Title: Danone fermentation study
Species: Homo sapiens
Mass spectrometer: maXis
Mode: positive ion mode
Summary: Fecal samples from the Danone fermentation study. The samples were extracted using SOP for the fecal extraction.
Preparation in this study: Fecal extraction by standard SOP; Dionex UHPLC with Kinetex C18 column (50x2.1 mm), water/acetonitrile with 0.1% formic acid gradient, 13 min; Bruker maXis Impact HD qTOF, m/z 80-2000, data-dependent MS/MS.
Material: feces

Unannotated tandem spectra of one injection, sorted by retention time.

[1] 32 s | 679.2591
strong (>30%): 337.1056 365.1365
medium (5-30%): 338.1052 366.1371
weak (<5%): 167.0320 337.3245 338.1298 365.9951 366.0859

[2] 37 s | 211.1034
strong (>30%): 105.0314 149.0613
medium (5-30%): 77.0391 106.0331 123.0394 125.9896 127.0750 147.0881 150.0644 174.1355 174.9866 175.0549 176.9759 178.0415 178.9709 187.0442 194.0806 195.1253

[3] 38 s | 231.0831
strong (>30%): 177.0558 187.0771 209.0742 215.0221 215.0966 231.0806
medium (5-30%): 77.0389 115.0200 125.0246 125.9644 126.0583 128.0282 141.9937 145.0194 185.0439 186.0059 216.0032 216.0956

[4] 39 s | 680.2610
strong (>30%): 337.1043 365.1351
medium (5-30%): 337.0627 338.1105 367.1437 371.2014 496.3469
weak (<5%): 203.0939 253.0808 277.1473 366.1279 366.1636 474.7739 478.6779 492.0638 572.6714 652.6692

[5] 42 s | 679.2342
strong (>30%): 337.1057 365.1375
medium (5-30%): 366.1392
weak (<5%): 186.9700 198.8925 264.9433 338.0818 338.1116 366.9838 405.9709 590.0327

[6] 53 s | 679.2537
strong (>30%): 337.1027 365.1341
medium (5-30%): 338.1104 366.1417
weak (<5%): 339.1086 367.1416 553.6527 576.9155

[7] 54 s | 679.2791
strong (>30%): 337.1054 365.1355
medium (5-30%): 337.0726 338.1059 366.1358
weak (<5%): 181.0630 319.0891 459.0928 511.0332 593.1588

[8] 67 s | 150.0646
strong (>30%): 105.0330 150.0626
medium (5-30%): 105.0017 106.0360 111.1157 132.0029 133.0661 137.0229 140.9493

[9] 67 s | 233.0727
strong (>30%): 105.0340 189.9670 190.9213 205.0339 215.0276 218.0689 227.9261
medium (5-30%): 168.0268 228.9239

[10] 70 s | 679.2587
strong (>30%): 337.1018 365.1364
medium (5-30%): 338.1028 366.1421
weak (<5%): 155.9872 197.0671 206.0760 270.9395 298.9482 314.8740 337.0497 339.1029 367.1401 382.0758 467.2708 510.9743 537.0201 629.7955

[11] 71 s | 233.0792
strong (>30%): 233.0789
medium (5-30%): 178.9980
weak (<5%): 105.0309 136.9300 154.9948 176.9749 177.0065 197.0142 209.0309 209.0604 215.0283 220.0850

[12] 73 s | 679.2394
strong (>30%): 337.1074 338.1118 365.1350
medium (5-30%): 366.1390
weak (<5%): 105.0254 213.0758 339.1061 367.1462 379.9344 438.9454 458.5082 461.1096 500.9019 532.8940 585.4837 587.7325 600.1149 620.9318

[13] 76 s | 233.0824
strong (>30%): 118.0427 145.0145 163.0448 169.9595 179.0032 184.1124 188.0740 197.0292 197.0866 198.2329 205.0926 211.0267 215.0331 221.0790

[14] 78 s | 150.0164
strong (>30%): 105.0342 150.0151
medium (5-30%): 95.0481 99.0054 106.0387 122.0198 131.0021 145.0187

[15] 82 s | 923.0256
strong (>30%): 247.9329 677.9763 789.9826
medium (5-30%): 250.9133 299.9315 321.9264 431.9438 433.9474 451.9541 453.9505 454.9298 545.9620 565.9637 566.9569 657.9824 678.9965 790.9808 807.9903

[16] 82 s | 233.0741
strong (>30%): 233.0770
medium (5-30%): 105.0343 126.1022 155.0680 182.9976 188.0473 188.0753 189.0782 209.0641
weak (<5%): 81.0314 124.0486 145.0928 146.0281 146.0598 167.0742 187.0513 223.1032 229.0366

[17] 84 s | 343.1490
strong (>30%): 163.0746
medium (5-30%): 95.0341 105.0320 164.0783
weak (<5%): 106.0266 148.0833 162.9256 199.0821 212.0031 230.0137 246.9007 296.9268 315.0503 329.1169 332.8788

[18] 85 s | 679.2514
strong (>30%): 337.1030 365.1366 366.1399
medium (5-30%): 291.0907 338.1036
weak (<5%): 190.9565 279.9960 322.0803 355.3259 365.0813 366.0720 398.0802 408.0663 476.1040 479.1418 556.6442 560.9739 632.6198

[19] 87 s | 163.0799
strong (>30%): 105.0335 163.0764
medium (5-30%): 99.9547 105.0889 117.9788 127.0804 139.0510 142.0575 151.0627 152.9834

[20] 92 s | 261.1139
strong (>30%): 81.0290 95.0492 113.0544 179.0721 188.0750 197.0118 199.0686 219.1317 229.0384 231.8993

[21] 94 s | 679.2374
strong (>30%): 337.1060 365.1372
medium (5-30%): 338.1130 366.1394 367.1367 526.9502
weak (<5%): 124.0447 144.8977 246.2098 291.0916 292.0875 310.0060 340.3955 376.0608 423.0515 561.0564 601.2410 614.1219

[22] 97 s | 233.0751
strong (>30%): 233.0784
medium (5-30%): 105.0323 179.0022 197.0171 215.0285 218.0567
weak (<5%): 163.0752 165.0186 167.1821 184.9180 189.0007 198.0150 201.9369 204.9748 210.9413 214.9187 217.1014 227.0266

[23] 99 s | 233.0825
strong (>30%): 233.0785
weak (<5%): 77.0376 105.0307 160.9103 178.9904 183.0272 190.9419 191.0652 192.0366 197.0166 201.0301 207.0289 208.9230 209.0659 215.0185 215.2636 218.0704 221.0435

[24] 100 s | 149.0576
strong (>30%): 149.0595
medium (5-30%): 105.0335
weak (<5%): 77.0356 80.0500 105.0679 107.0427 118.9790 120.9767 132.0077 133.0124 145.0172

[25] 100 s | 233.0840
strong (>30%): 105.0323 123.0440 187.1130 197.0097 221.0733
medium (5-30%): 95.0486 149.0080 174.0268 191.9370 205.8785 217.9873 218.0696 227.0276

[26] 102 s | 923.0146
strong (>30%): 677.9769 789.9935 923.0125
medium (5-30%): 175.9916 246.9220 247.9332 248.9176 321.9281 341.9342 350.9763 431.9486 433.9490 453.9515 543.9708 565.9589 566.9359 675.9875 678.9698

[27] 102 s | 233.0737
strong (>30%): 233.0773
medium (5-30%): 99.0425 103.0235 105.0354 163.0825 209.0652 215.0319
weak (<5%): 121.0669 158.9232 174.0501 179.0052 191.9809 198.0096

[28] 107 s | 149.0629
strong (>30%): 149.0592
medium (5-30%): 105.0326
weak (<5%): 77.0383 84.9561 95.0482 97.9930 122.0223 125.0465 131.9800 147.0438

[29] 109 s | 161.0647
strong (>30%): 161.0646
medium (5-30%): 118.9979 126.0428 142.9987 148.0552
weak (<5%): 138.9983

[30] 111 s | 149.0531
strong (>30%): 105.0326
medium (5-30%): 106.0389 106.0651 126.0358

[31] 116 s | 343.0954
strong (>30%): 105.0346 163.0745
medium (5-30%): 109.0316 164.0785 182.0553 249.9268 265.0168 265.0490 283.0615 325.0696
weak (<5%): 125.0482 129.0571 152.9763 163.0398 181.0562 182.0877 259.0667 300.0016

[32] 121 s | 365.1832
strong (>30%): 347.1651
medium (5-30%): 124.0422 134.0622 147.0389 165.0583 167.0713 176.0731 196.0867 217.0918 243.1256 250.0859 261.0600 284.8337 301.1124 313.1038 319.0973 338.8597 363.1517

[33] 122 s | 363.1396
strong (>30%): 167.0688
medium (5-30%): 123.0568 125.0552 131.0114 160.9975 174.9933 182.0579 185.0818 191.0650 261.0596 277.0803 297.0566 305.7033 306.9840 333.1344 345.1330 354.0790 361.2452

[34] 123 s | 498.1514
strong (>30%): 185.0804 498.1532
medium (5-30%): 139.0420 153.0546 154.0674 182.0570 186.0848 209.0814 227.0939 237.0293 259.0648 281.1001 317.0828 337.1024 403.0739 403.1067 453.1342 486.1455

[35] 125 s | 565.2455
strong (>30%): 251.1254
medium (5-30%): 101.1023 167.0605 207.0284 252.1260 281.0101 283.1407 295.0332 337.1053 353.1597 359.8870 365.1355 385.1546 386.0507 419.9732 557.3920 562.0776 563.1399

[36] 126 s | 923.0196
strong (>30%): 789.9897 923.0127
medium (5-30%): 247.9317 321.9302 433.9347 453.9546 563.9731 565.9659 566.9680 657.9648 677.9750
weak (<5%): 246.9217 340.9204 431.9554 545.9547 678.9735 790.9736 807.9918

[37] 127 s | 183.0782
strong (>30%): 159.9701 183.0763
medium (5-30%): 90.9453 97.0641 97.9693 123.0791 125.0225 131.9752 139.0541 141.9595 147.0809 148.0591 150.1803 151.0494 160.0542 161.0161 161.0622
weak (<5%): 145.0167

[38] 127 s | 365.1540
strong (>30%): 363.1599
medium (5-30%): 132.0781 157.0635 169.0461 192.0778 209.1396 219.1366 229.0723 233.0762 252.0815 305.1564 308.1786 310.1072 312.0092 314.0779 353.8369 357.0051 363.1003

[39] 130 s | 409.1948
strong (>30%): 391.1939 409.1974
medium (5-30%): 201.0449 227.0763 231.0864 241.0114 266.1497 269.0233 283.0259 285.0801 294.8763 309.1742 342.0911 351.0851 392.1709 403.6965 407.1866 407.2435

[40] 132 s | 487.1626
strong (>30%): 209.0796 301.0718
medium (5-30%): 210.0776 302.0762
weak (<5%): 145.0477 207.0994 209.1116 223.0676 252.0586 273.0682 281.0937 291.9386 301.0027 316.0504 330.0860 337.0959 374.0825 399.0114

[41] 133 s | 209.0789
strong (>30%): 209.0809
medium (5-30%): 105.0312 150.0674 195.0217
weak (<5%): 124.0824 131.0492 139.1168 141.0261 145.1041 149.0216 149.0622 155.9885 158.0785 163.0779 168.0326 182.9787 197.0211 207.1389

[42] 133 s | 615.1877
strong (>30%): 337.1043
medium (5-30%): 301.0724 338.1093
weak (<5%): 302.0712 339.1119

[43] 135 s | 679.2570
strong (>30%): 337.1040 365.1346
medium (5-30%): 338.1068 366.1377
weak (<5%): 76.9388 257.0480 359.0825 365.0842 367.1368 542.6477 550.5193 576.6698 595.5142 646.2723

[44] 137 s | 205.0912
strong (>30%): 205.0914
medium (5-30%): 100.0273 105.0338 126.0389 171.7918 181.0335 183.0757 188.0681 192.0358 195.0401
weak (<5%): 137.1261 137.9625 139.0555 154.9323 160.9873 165.1274 183.2161 189.0281

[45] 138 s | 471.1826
strong (>30%): 471.1844
medium (5-30%): 89.1087 149.0591 173.0082 209.0818 228.9553 234.0855 243.0873 338.1151 340.1187 357.0848 365.1368 389.2017 392.0814 449.1280 452.1710 454.2304 468.1453

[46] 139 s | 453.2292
strong (>30%): 435.2209 453.2281
medium (5-30%): 124.0342 153.0129 163.0799 201.0880 275.1631 281.0444 311.1225 329.1287 339.0109 350.1069 393.0267 419.0428 435.1148 436.2296 437.2310
weak (<5%): 154.9293

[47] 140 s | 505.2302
strong (>30%): 505.2305
medium (5-30%): 225.0893 234.1466 235.1194 257.0998 271.1226 285.0638 288.0660 288.1434 300.0179 313.1090 331.1234 337.0570 365.0526 370.1766 398.0689 429.0974 503.2033

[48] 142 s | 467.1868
strong (>30%): 467.1901
medium (5-30%): 86.0971 126.0919 149.0286 205.0535 207.0656 218.0800 227.1272 232.0937 241.1399 268.0758 281.0105 302.2672 422.1466 428.0675 438.1261 464.7350 465.1689

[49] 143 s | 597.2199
strong (>30%): 283.1504 337.1054
medium (5-30%): 233.0774 236.9439 263.0518 263.0935 265.1385 281.1349 307.1067 325.1068 345.0614 361.1576 417.1532 435.1570 436.1649 513.1975 594.2574 595.2049

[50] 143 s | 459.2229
strong (>30%): 459.2231
medium (5-30%): 225.0899 412.0332 441.2127
weak (<5%): 87.0336 129.1165 184.0524 185.0326 186.0531 191.1034 200.0286 216.0231 266.1460 285.0745 340.0026 376.1381 451.5391 456.1378

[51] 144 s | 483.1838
strong (>30%): 483.1845
medium (5-30%): 171.0597 177.0678 180.0741 227.0795 271.0942 290.1318 297.0923 309.0595 309.0956 319.1069 344.1325 393.1496 432.0986 454.1278 472.2715 480.1806 481.1701

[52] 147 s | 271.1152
strong (>30%): 271.1155
medium (5-30%): 128.9954 144.9957 209.1493 247.0311
weak (<5%): 97.0483 135.0753 152.9862 168.9923 187.0627 193.1244 203.0260 213.1223 215.1262 235.1353 247.1007 249.0594 268.0651

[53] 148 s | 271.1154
strong (>30%): 247.0257 271.1150
medium (5-30%): 181.0516 265.0378 267.0482
weak (<5%): 105.0323 124.0399 130.9763 134.9930 135.0815 137.0656 138.0718 154.9778 219.1471 230.0206 242.0073 251.1687 259.0638

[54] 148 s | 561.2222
strong (>30%): 231.0549 249.0650 387.1332
medium (5-30%): 195.0321 213.0435 337.1046 388.1350
weak (<5%): 232.0611 405.1442

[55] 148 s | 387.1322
strong (>30%): 213.0410 231.0548 249.0652 387.1338
medium (5-30%): 193.0366 195.0331 230.9975 232.0544 267.0780 385.1833
weak (<5%): 128.0699 140.0649 172.0789 189.0428 210.1222 250.0801 257.0633 306.1171

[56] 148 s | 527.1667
strong (>30%): 231.0574 527.1685
medium (5-30%): 116.0701 156.0636 197.0134 213.0408 249.0666 251.1200 289.0922 297.0707 301.1087 317.0878 337.0944 353.1358 379.0976 381.1536 474.9776 525.1677

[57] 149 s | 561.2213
strong (>30%): 249.0638 387.1326
medium (5-30%): 213.0448 231.0547 337.1054 388.1357 405.1405
weak (<5%): 250.0690 385.1639 389.1357

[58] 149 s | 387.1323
strong (>30%): 231.0528 249.0667 387.1348
medium (5-30%): 141.0249 149.0220 157.0178 167.0378 171.0319 175.0282 195.0349 202.1047 213.0440 253.1899 269.0919 275.0927 299.1077 385.1605 385.2191

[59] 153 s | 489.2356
strong (>30%): 489.2328
medium (5-30%): 255.1033
weak (<5%): 113.0721 177.0591 191.0709 209.1141 219.0730 223.0718 230.0603 233.0776 253.0879 297.1002 327.1318 395.1669 407.2043 410.1758 411.1558 425.2169

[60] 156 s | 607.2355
strong (>30%): 605.2233 607.2367
medium (5-30%): 189.0512 365.1333 444.1654 445.1839 446.1947
weak (<5%): 182.0565 263.1240 307.1523 337.1049 366.1359 445.1469 477.1157 523.6621 577.1890 605.0099 605.1414

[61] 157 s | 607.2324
strong (>30%): 605.2186 607.2344
medium (5-30%): 189.0574 231.0268 261.1070 337.1036 338.1099 344.1922 365.1358 367.2103 445.1778 512.0366 571.1894 591.2036
weak (<5%): 315.1324 335.0465 396.1272 447.1732

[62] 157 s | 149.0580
strong (>30%): 149.0589
medium (5-30%): 105.0321
weak (<5%): 95.0486 97.9937 103.0587 107.0865 122.0181 126.9697

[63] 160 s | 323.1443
strong (>30%): 126.0933 323.1475
medium (5-30%): 136.0726 137.0413 149.0528 165.0527 165.1346 166.0724 182.0830 200.0909 200.1262 263.1143 281.9853 290.0613 290.0946 305.1426 307.1126 321.1327

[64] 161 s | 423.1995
strong (>30%): 167.0710
medium (5-30%): 123.0416 131.0457 135.0818 161.0587 163.0817 168.0733 180.9915 187.0762 193.0861 205.0850 225.0834 237.1062 249.1161 299.0864 355.1537 387.1747 405.1909

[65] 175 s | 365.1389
strong (>30%): 365.1359
weak (<5%): 133.1016 151.0771 156.0705 158.1190 174.0701 188.1085 203.1196 211.0993 223.2062 224.0997 225.0777 259.8569 265.0547 290.0966 319.1938 330.1968 343.0687

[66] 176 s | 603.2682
strong (>30%): 245.0696 263.0803 415.1642
medium (5-30%): 209.0481 227.0587 264.0829 416.1667
weak (<5%): 246.0737 417.1679 433.1739

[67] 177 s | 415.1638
strong (>30%): 245.0685 263.0821 415.1638
medium (5-30%): 209.0503 227.0603 264.0846 281.0907
weak (<5%): 153.0243 171.0310 183.0313 189.0458 191.0439 211.0975 246.0802 266.0779

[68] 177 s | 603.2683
strong (>30%): 245.0698 263.0803 415.1633
medium (5-30%): 227.0588 416.1677
weak (<5%): 209.0493 246.0742 264.0830 417.1670 433.1740

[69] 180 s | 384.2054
strong (>30%): 384.2057
medium (5-30%): 133.0886 177.1124 189.0518 195.1002 254.1420 382.2092
weak (<5%): 89.0575 100.0505 105.0319 144.0761 161.0944 166.0882 200.0643 260.1258 291.0886 303.1288 328.9615

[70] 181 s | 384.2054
strong (>30%): 384.2085
medium (5-30%): 138.0639 164.1030 166.0911 178.0785 203.1438 235.0007 251.8855 258.1375 259.0891 269.1121 285.1297 293.1703 295.0672 295.0962 373.2207 381.7000 382.2311

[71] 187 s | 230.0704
strong (>30%): 105.0334 215.0223 230.0703
medium (5-30%): 106.0365 149.0594 150.0620 160.9898 179.0009 181.0381 197.0111 225.0653
weak (<5%): 77.0381 145.0161 163.0289 207.0536 212.1006 213.1049

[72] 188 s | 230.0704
strong (>30%): 105.0332 149.0594 215.0217 230.0708
medium (5-30%): 106.0370 150.0630 160.9930 163.0272 179.0035 181.0388 197.0130 207.0558
weak (<5%): 89.9611 91.9100 113.0629 152.0699 218.0278 225.0601

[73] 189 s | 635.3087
strong (>30%): 343.1654 635.3057
medium (5-30%): 269.1246 344.1687 467.2318
weak (<5%): 164.0716 225.1354 283.0287 284.1458 285.1530 297.1722 321.1695 328.0886 466.2353 497.1647 511.2246 633.2541 633.2908

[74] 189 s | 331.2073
strong (>30%): 149.0596 331.2101
medium (5-30%): 150.0633 329.1942
weak (<5%): 105.0304 168.1150 268.1824
